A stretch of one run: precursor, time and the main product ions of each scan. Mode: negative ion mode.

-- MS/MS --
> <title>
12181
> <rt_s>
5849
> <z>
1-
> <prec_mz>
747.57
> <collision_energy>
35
mz	Int.
687.69	999

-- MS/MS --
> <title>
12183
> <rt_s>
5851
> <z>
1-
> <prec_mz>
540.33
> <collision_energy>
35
mz	Int.
480.27	999
255.27	27

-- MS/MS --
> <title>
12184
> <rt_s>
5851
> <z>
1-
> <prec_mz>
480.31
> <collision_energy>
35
mz	Int.
255.25	999
242.16	20
224.11	21

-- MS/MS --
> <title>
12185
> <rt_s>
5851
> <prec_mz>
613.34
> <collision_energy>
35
mz	Int.
597.34	229
594.26	213
584.31	192
580.74	206
577.80	275
577.16	229
569.48	203
565.16	121
553.54	296
543.57	102
542.39	75
532.62	104
517.24	304
503.04	297
499.13	136
445.48	86
416.07	246
357.17	75
353.16	101
339.48	68
321.24	57
275.20	308
265.02	75
255.10	999
228.15	88

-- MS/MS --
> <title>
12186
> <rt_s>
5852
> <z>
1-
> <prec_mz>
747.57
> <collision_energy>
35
mz	Int.
687.60	999

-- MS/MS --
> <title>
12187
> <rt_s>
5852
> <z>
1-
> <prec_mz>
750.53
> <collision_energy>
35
mz	Int.
701.66	98
691.59	999
690.68	151

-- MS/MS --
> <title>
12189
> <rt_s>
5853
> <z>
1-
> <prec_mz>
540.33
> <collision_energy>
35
mz	Int.
480.29	999

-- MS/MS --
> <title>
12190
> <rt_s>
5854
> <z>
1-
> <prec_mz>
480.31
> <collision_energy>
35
mz	Int.
255.25	999
242.07	20

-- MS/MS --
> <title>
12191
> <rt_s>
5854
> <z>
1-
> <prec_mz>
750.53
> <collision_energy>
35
mz	Int.
701.61	96
691.47	999
690.70	280

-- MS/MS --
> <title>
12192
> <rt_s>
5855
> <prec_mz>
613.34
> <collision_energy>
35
mz	Int.
597.72	145
595.65	241
594.46	144
577.15	999
575.22	152
569.45	204
568.51	228
567.25	252
566.32	142
553.56	193
527.29	653
524.34	120
522.18	134
511.43	186
480.68	289
439.25	328
415.11	105
405.24	120
384.50	291
378.42	333
330.27	242
314.30	226
283.03	105
265.07	392
255.23	179
247.26	128
235.37	112
204.80	216

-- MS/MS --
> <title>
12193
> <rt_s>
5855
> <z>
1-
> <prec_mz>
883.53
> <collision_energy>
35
mz	Int.
856.04	37
839.46	30
832.31	117
829.73	70
819.33	33
617.41	80
601.46	275
599.45	231
597.58	110
581.40	958
579.39	999
553.06	36
525.71	44
437.06	231
435.91	42
421.70	31
419.39	545
417.29	535
387.32	53
329.23	77
315.17	119
303.26	195
301.58	84
297.06	190
283.46	632
282.57	154
281.21	802
259.10	111

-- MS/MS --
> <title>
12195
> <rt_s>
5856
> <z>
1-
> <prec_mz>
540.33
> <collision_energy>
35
mz	Int.
480.30	999
255.36	20

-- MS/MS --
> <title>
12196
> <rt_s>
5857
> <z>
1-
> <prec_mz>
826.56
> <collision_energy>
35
mz	Int.
766.54	999
765.92	64

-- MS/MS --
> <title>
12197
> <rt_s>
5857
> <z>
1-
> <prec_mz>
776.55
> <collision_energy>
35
mz	Int.
732.60	22
717.55	999
716.57	158
687.56	24

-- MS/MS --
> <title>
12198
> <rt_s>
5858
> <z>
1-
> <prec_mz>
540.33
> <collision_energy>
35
mz	Int.
523.43	39
481.34	999
480.30	436

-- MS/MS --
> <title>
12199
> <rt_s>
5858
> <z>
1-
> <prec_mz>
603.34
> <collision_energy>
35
mz	Int.
585.51	37
557.63	22
503.23	401
502.54	34
457.57	55
429.24	42
402.88	59
255.31	999

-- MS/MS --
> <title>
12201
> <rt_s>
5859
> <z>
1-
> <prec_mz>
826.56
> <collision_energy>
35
mz	Int.
766.43	999
303.27	32

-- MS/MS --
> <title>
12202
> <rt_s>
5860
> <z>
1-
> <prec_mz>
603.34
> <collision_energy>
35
mz	Int.
503.26	392
502.66	46
457.51	22
429.28	89
402.92	62
255.29	999

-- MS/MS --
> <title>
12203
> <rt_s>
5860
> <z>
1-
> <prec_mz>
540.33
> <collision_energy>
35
mz	Int.
523.49	36
481.31	999
480.34	743

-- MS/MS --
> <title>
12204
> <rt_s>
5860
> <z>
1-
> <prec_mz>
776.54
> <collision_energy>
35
mz	Int.
717.60	999
716.82	227
687.71	34
255.32	31

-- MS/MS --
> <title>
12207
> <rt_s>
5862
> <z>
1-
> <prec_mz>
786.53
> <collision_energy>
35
mz	Int.
700.46	815
699.49	999
457.35	21
456.29	23
437.30	52
420.34	52
419.35	174
417.22	51
416.25	30
415.26	47
284.48	23
283.31	86
279.36	21

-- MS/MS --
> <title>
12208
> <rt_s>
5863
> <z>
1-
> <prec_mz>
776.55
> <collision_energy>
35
mz	Int.
716.46	999
688.39	23

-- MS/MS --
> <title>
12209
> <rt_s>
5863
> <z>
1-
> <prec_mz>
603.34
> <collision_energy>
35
mz	Int.
503.27	498
429.31	60
403.06	55
255.23	999
190.98	23

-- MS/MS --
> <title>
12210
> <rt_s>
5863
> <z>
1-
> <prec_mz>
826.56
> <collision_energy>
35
mz	Int.
766.41	999

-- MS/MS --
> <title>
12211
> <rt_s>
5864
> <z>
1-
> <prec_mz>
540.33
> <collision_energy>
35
mz	Int.
523.40	31
481.38	999
480.33	393

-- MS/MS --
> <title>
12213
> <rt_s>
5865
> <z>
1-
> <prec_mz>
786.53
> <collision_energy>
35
mz	Int.
700.49	821
699.45	999
457.24	26
456.20	38
437.29	69
420.41	66
419.25	241
417.30	53
416.45	23
415.29	54
284.40	26
283.34	86
281.29	23
279.32	44

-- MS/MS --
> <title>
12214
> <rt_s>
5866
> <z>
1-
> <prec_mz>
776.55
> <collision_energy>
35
mz	Int.
716.43	999
688.58	40

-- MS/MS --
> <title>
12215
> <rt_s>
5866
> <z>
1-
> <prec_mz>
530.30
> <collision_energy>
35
mz	Int.
480.31	999

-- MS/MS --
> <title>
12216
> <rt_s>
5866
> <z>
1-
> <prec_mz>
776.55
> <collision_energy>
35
mz	Int.
759.23	31
717.45	999
716.48	405
687.79	28

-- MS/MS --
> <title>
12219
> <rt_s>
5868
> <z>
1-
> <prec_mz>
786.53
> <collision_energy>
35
mz	Int.
699.41	999
456.31	56
455.20	23
437.41	36
419.29	151
417.37	44
415.15	38
283.40	56
279.25	30

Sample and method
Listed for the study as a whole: food metagenome, blank sample
Instrument: LTQ-FT (Thermo Fisher Scientific)
This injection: organism: food metagenome; food: Bread
Study: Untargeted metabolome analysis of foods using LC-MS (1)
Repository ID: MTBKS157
